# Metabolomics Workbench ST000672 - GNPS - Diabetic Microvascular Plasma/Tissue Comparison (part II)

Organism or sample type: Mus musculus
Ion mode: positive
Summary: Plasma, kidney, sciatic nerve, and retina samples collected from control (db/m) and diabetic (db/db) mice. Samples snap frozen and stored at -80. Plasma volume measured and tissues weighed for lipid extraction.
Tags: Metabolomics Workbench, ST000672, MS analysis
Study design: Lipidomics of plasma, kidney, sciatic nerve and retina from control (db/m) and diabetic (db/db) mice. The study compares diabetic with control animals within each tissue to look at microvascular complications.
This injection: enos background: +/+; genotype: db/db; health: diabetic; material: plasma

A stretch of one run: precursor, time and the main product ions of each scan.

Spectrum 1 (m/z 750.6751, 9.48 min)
|mz|int (%)|
|:---|:---|
|750.673|100|
|88.113|33|
|733.749|2|
|577.522|2|
|549.479|1|

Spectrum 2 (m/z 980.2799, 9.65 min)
|mz|int (%)|
|:---|:---|
|980.277|100|
|963.722|18|
|429.089|10|
|503.109|8|
|281.051|7|
|355.071|6|
|341.018|4|
|221.083|3|
|971.719|2|
|415.038|2|
|655.495|2|
|369.123|1|
|207.030|1|
|295.103|1|

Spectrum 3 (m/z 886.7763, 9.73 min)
|mz|int (%)|
|:---|:---|
|575.502|100|
|869.724|20|
|613.484|5|
|577.518|3|
|573.488|3|
|88.114|2|
|589.479|1|
|851.703|1|
|277.218|1|
|184.073|1|
|601.517|1|

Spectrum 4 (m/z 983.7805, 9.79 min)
|mz|int (%)|
|:---|:---|
|983.772|100|
|898.698|15|
|925.712|5|
|923.696|4|
|59.063|3|
|966.743|2|
|923.737|2|
|923.655|2|
|901.723|2|
|621.490|1|
|650.519|1|
|623.504|1|
|980.591|1|
|649.498|1|

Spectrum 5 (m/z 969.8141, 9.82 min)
|mz|int (%)|
|:---|:---|
|624.507|100|
|648.506|70|
|623.503|59|
|952.751|40|
|647.503|35|
|650.522|25|
|672.503|20|
|337.274|12|
|649.519|11|
|671.503|8|
|338.279|6|
|622.490|6|
|311.237|5|
|966.665|5|

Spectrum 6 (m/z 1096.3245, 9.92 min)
|mz|int (%)|
|:---|:---|
|1096.329|100|
|926.730|16|
|950.743|9|
|649.624|2|
|59.069|2|
|59.063|1|

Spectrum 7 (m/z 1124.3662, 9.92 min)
|mz|int (%)|
|:---|:---|
|1124.377|100|
|951.743|14|
|88.114|13|
|184.072|9|
|950.734|3|

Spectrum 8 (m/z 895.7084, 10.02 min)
|mz|int (%)|
|:---|:---|
|550.492|100|
|549.488|68|
|576.507|41|
|622.492|38|
|878.732|35|
|624.507|27|
|575.503|25|
|621.488|18|
|623.503|11|
|311.240|9|
|598.489|8|
|313.273|6|
|312.240|6|
|650.522|5|

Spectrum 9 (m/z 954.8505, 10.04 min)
|mz|int (%)|
|:---|:---|
|102.129|100|
|100.114|15|
|937.768|7|
|951.793|7|
|937.732|6|
|936.764|6|
|625.498|5|
|951.692|5|
|88.114|5|
|847.602|4|

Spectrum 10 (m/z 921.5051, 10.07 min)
|mz|int (%)|
|:---|:---|
|576.505|100|
|575.501|96|
|904.745|55|
|648.505|52|
|624.506|40|
|647.502|32|
|623.503|26|
|311.238|14|
|313.274|8|
|312.241|8|
|293.227|8|
|918.828|8|
|337.274|6|
|886.736|5|

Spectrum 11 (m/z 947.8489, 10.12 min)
|mz|int (%)|
|:---|:---|
|602.522|100|
|601.519|66|
|930.762|36|
|648.507|31|
|650.523|25|
|647.504|14|
|626.522|13|
|649.518|12|
|625.519|7|
|311.237|6|
|674.521|6|
|339.290|5|
|624.506|4|
|944.751|4|

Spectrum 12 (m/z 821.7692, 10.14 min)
|mz|int (%)|
|:---|:---|
|548.475|100|
|576.505|72|
|524.474|69|
|547.471|54|
|523.471|37|
|575.502|28|
|552.504|26|
|550.491|25|
|578.520|15|
|551.501|12|
|549.489|10|
|522.459|8|
|577.518|6|
|521.454|5|
